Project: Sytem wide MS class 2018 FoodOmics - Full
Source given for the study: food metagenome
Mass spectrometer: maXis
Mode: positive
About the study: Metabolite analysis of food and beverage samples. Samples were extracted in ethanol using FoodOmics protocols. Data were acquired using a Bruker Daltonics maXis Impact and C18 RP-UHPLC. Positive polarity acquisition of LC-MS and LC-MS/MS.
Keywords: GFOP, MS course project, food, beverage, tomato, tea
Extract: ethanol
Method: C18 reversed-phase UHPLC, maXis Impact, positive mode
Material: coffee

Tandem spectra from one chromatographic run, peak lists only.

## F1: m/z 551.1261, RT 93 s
# up to 5%
135.044 / 138.066 / 411.059
# 5 to 25%
145.028 / 164.041 / 197.130
# over 25%
163.039 / 195.088

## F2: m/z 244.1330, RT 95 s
# up to 5%
131.048 / 132.083 / 228.099
# 5 to 25%
123.043 / 186.089 / 215.091 / 230.113
# over 25%
214.085 / 229.109 / 244.132

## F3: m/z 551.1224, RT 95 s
# up to 5%
145.026 / 355.098
# 5 to 25%
135.042 / 164.043 / 197.129
# over 25%
163.039 / 195.088

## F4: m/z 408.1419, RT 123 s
# up to 5%
196.090
# 5 to 25%
138.066 / 144.038 / 149.080 / 153.041 / 166.045 / 175.050 / 194.080 / 195.058 / 196.049 / 204.062 / 210.076 / 223.067 / 235.082 / 242.079 / 251.046 / 269.056 / 273.052 / 287.067
# over 25%
195.087 / 217.069 / 232.071 / 241.077 / 320.107

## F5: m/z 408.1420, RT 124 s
# up to 5%
122.043 / 149.082 / 201.074 / 251.045 / 255.040
# 5 to 25%
138.065 / 144.036 / 153.042 / 166.045 / 175.051 / 194.079 / 196.048 / 204.063 / 210.076 / 223.067 / 235.079 / 269.056 / 273.049 / 287.068
# over 25%
195.088 / 217.070 / 232.072 / 241.077 / 320.107

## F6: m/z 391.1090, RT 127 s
# 5 to 25%
138.066 / 196.090
# over 25%
195.088

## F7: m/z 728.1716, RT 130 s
# 5 to 25%
163.039 / 195.088 / 378.087
# over 25%
377.084

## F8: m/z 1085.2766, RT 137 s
# up to 5%
747.138
# 5 to 25%
163.039 / 378.087
# over 25%
377.086

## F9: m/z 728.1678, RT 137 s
# up to 5%
197.043 / 567.106
# 5 to 25%
164.043 / 195.087 / 215.054 / 359.073 / 378.090 / 429.072
# over 25%
163.039 / 377.086

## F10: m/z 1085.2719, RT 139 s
# up to 5%
379.091
# 5 to 25%
163.038 / 378.089 / 731.174
# over 25%
377.085

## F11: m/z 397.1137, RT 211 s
# up to 5%
162.053 / 195.087 / 395.205
# 5 to 25%
117.034 / 135.045 / 136.074 / 145.030 / 164.043 / 395.162
# over 25%
163.038

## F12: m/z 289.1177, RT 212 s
# up to 5%
183.089 / 271.108
# 5 to 25%
213.101 / 215.079 / 231.107 / 243.110
# over 25%
229.097 / 230.104 / 289.119

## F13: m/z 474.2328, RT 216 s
# up to 5%
151.075 / 189.055 / 237.056
# 5 to 25%
84.046 / 99.046 / 110.072 / 162.064 / 163.043 / 168.106 / 177.054 / 187.041 / 190.084 / 195.088 / 202.085 / 202.108 / 216.095 / 216.126 / 236.098 / 240.094 / 243.062 / 247.101 / 253.100 / 255.101 / 258.116 / 261.115 / 268.104 / 324.144 / 331.139 / 382.132 / 471.185 / 471.251 / 472.187
# over 25%
123.118 / 203.054 / 260.112 / 474.229

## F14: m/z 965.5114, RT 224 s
# up to 5%
145.050 / 163.061
# 5 to 25%
239.179 / 286.188 / 304.198
# over 25%
285.185 / 303.196

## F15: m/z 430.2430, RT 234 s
# up to 5%
242.141 / 243.066
# 5 to 25%
99.045 / 115.040 / 123.117 / 147.046 / 217.126 / 428.168 / 428.203 / 430.247
# over 25%
159.065 / 216.122

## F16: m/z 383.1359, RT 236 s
# up to 5%
381.177
# 5 to 25%
120.079 / 164.079 / 192.073 / 381.143
# over 25%
163.075 / 191.070

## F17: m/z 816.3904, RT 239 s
# up to 5%
164.045 / 354.162 / 374.164 / 651.233 / 813.475
# 5 to 25%
163.038 / 225.122 / 225.163 / 429.168 / 457.206 / 465.210 / 505.235 / 813.265 / 813.322 / 814.257 / 814.401
# over 25%
816.393

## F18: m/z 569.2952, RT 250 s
# 5 to 25%
81.036 / 84.045 / 110.071 / 120.078 / 152.108 / 163.040 / 177.053 / 180.101 / 181.100 / 183.119 / 184.108 / 195.089 / 231.119 / 239.121 / 245.126 / 256.095 / 259.112 / 268.095 / 285.184 / 295.160 / 308.160 / 311.094 / 321.141 / 337.066 / 337.113 / 369.113 / 377.112 / 456.203 / 457.218 / 566.193 / 566.242 / 566.287 / 567.216 / 567.264 / 567.300
# over 25%
569.296

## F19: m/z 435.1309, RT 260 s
# up to 5%
110.059 / 134.098 / 146.055 / 184.110 / 231.100 / 281.125 / 432.132
# 5 to 25%
81.033 / 119.050 / 120.079 / 137.058 / 148.047 / 176.042 / 187.072 / 191.078 / 197.061 / 201.056 / 201.102 / 215.068 / 241.093 / 244.070 / 257.092 / 260.086 / 274.117 / 302.115 / 326.109 / 432.183 / 432.219 / 433.171 / 433.204
# over 25%
147.044 / 175.039 / 193.050 / 229.098 / 243.065 / 370.179

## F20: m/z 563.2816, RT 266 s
# 5 to 25%
70.067 / 86.098 / 120.080 / 136.074 / 141.069 / 144.098 / 155.122 / 159.092 / 163.038 / 177.056 / 184.115 / 188.075 / 207.109 / 211.108 / 228.136 / 233.128 / 244.123 / 261.126 / 295.156 / 296.169 / 339.166 / 340.175 / 392.219 / 408.233 / 453.250 / 560.187 / 560.238 / 561.197 / 561.233 / 561.295 / 563.274
# over 25%
183.113 / 197.129 / 225.121 / 407.226 / 452.253

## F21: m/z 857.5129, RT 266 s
# up to 5%
177.055 / 290.152 / 318.145 / 416.169 / 495.183 / 855.272 / 855.430
# 5 to 25%
854.296 / 854.359 / 854.417 / 855.325
# over 25%
857.514

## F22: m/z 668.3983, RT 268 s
# up to 5%
195.078 / 651.365 / 665.283 / 665.327 / 666.200
# 5 to 25%
163.043 / 199.181 / 227.174 / 241.082 / 284.124 / 313.117 / 398.212 / 426.206 / 510.294 / 539.290 / 666.237 / 666.290 / 666.334
# over 25%
86.098 / 312.120 / 397.209 / 425.204 / 538.288

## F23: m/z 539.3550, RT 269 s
# up to 5%
298.164 / 537.232
# 5 to 25%
87.099 / 155.082 / 183.078 / 227.177 / 297.164 / 382.252 / 410.249 / 522.329
# over 25%
86.097 / 199.181 / 268.165 / 296.160 / 381.249 / 409.244

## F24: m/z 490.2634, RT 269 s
# up to 5%
145.098 / 148.050 / 161.060 / 195.086 / 197.133 / 202.088 / 216.101 / 229.123 / 230.080 / 237.131 / 239.141 / 243.104 / 267.137 / 279.131 / 289.155 / 296.087 / 308.179 / 312.122 / 312.172 / 339.139 / 352.149 / 359.138 / 393.213 / 488.201 / 488.242
# 5 to 25%
149.058 / 194.091 / 247.109 / 293.153 / 307.176 / 311.162 / 330.180 / 392.213
# over 25%
147.044 / 329.174 / 490.264

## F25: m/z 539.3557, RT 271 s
# up to 5%
87.100 / 269.167
# 5 to 25%
131.117 / 155.081 / 183.077 / 199.181 / 227.175 / 268.167 / 297.162 / 382.252 / 410.246 / 537.198
# over 25%
86.097 / 296.161 / 381.251 / 409.245

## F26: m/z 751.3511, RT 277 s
# up to 5%
86.098 / 120.080 / 163.039 / 195.088 / 247.116 / 255.124 / 294.142 / 369.148 / 408.193 / 449.164 / 452.174 / 476.214 / 491.282 / 494.202 / 588.257 / 748.253
# 5 to 25%
136.075 / 491.245 / 748.295 / 748.396 / 749.292 / 749.389
# over 25%
751.353

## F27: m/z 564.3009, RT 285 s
# up to 5%
163.041 / 175.074 / 195.087 / 233.127 / 247.138 / 280.137 / 283.138
# 5 to 25%
120.082 / 148.062 / 166.121 / 183.148 / 187.108 / 205.097 / 208.114 / 227.112 / 239.177 / 246.116 / 310.109 / 359.197 / 382.130 / 449.241 / 561.218 / 562.244 / 562.320
# over 25%
151.122 / 207.112 / 245.114 / 358.199

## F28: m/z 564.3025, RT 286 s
# up to 5%
70.066 / 149.060 / 242.117 / 292.166 / 297.071 / 357.128 / 546.201
# 5 to 25%
130.066 / 151.121 / 163.043 / 182.120 / 208.112 / 211.144 / 233.093 / 235.140 / 246.116 / 247.124 / 267.130 / 279.056 / 311.169 / 336.153 / 343.130 / 359.202 / 391.191 / 561.255 / 561.338 / 562.246
# over 25%
207.112 / 245.113 / 358.197 / 449.237 / 562.322

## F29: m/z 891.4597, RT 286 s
# up to 5%
163.039 / 181.099 / 200.111 / 292.126 / 539.248 / 712.365 / 888.367 / 889.386
# 5 to 25%
86.098 / 120.082 / 136.076 / 199.107 / 228.108 / 340.186 / 362.171 / 373.196 / 391.167 / 410.200 / 457.283 / 485.275 / 486.280 / 520.277 / 711.369 / 888.463 / 889.476 / 889.538
# over 25%
227.103 / 372.190 / 390.164 / 407.193 / 408.195

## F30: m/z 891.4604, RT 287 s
# up to 5%
177.053 / 319.139 / 487.268 / 889.312
# 5 to 25%
86.097 / 120.082 / 136.074 / 181.094 / 199.108 / 228.105 / 340.188 / 344.193 / 362.170 / 373.194 / 389.181 / 391.165 / 408.198 / 410.200 / 457.280 / 485.276 / 486.271 / 520.269 / 711.360 / 888.380 / 889.387 / 889.464 / 889.545
# over 25%
227.103 / 372.190 / 390.167 / 407.191

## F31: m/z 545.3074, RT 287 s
# up to 5%
191.070 / 543.225
# 5 to 25%
151.123 / 208.115 / 227.122 / 233.128 / 292.202 / 339.204
# over 25%
207.113 / 226.118

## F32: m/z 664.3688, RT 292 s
# up to 5%
213.160
# 5 to 25%
116.069 / 185.165 / 199.181 / 215.139 / 310.212 / 339.212 / 424.300 / 452.293 / 522.364 / 550.360 / 551.361 / 664.370
# over 25%
86.097 / 338.208 / 423.296 / 451.291

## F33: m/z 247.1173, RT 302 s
# 5 to 25%
95.051 / 106.082 / 109.051 / 120.043 / 146.061 / 159.082 / 172.078
# over 25%
228.232

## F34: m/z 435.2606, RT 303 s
# up to 5%
116.072 / 222.111
# 5 to 25%
179.117 / 208.115 / 229.155 / 292.203 / 335.196
# over 25%
151.123 / 207.113

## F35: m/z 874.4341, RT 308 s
# up to 5%
252.150 / 340.254 / 457.282 / 553.423 / 559.237 / 871.391 / 871.439 / 874.445
# 5 to 25%
86.098 / 120.081 / 136.077 / 163.040 / 213.162 / 320.162 / 326.243 / 344.165 / 345.164 / 372.152 / 372.193 / 373.195 / 391.172 / 411.333 / 433.244 / 439.325 / 485.275 / 503.248 / 552.414 / 872.404
# over 25%
390.165

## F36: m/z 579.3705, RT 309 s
# up to 5%
127.038 / 395.188
# 5 to 25%
418.245 / 446.234 / 576.255 / 577.290 / 577.333
# over 25%
207.149 / 235.144 / 579.374

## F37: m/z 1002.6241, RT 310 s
# up to 5%
163.036 / 293.186 / 392.250 / 475.295 / 489.325 / 493.305 / 572.349 / 574.360 / 671.406 / 689.422 / 761.475 / 873.528 / 874.548 / 1000.364 / 1000.442
# 5 to 25%
760.453
# over 25%
1002.624

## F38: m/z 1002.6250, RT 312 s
# up to 5%
120.082 / 147.043 / 390.241 / 572.341 / 1000.600
# 5 to 25%
1000.414 / 1000.497
# over 25%
1002.622

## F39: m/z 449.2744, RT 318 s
# up to 5%
154.125
# 5 to 25%
165.137 / 166.144 / 182.119 / 193.131 / 194.135 / 222.129 / 306.222 / 379.095
# over 25%
221.129 / 449.274

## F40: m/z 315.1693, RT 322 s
# 5 to 25%
131.049 / 168.123 / 197.132 / 201.127 / 269.163 / 297.160
# over 25%
167.118 / 315.169
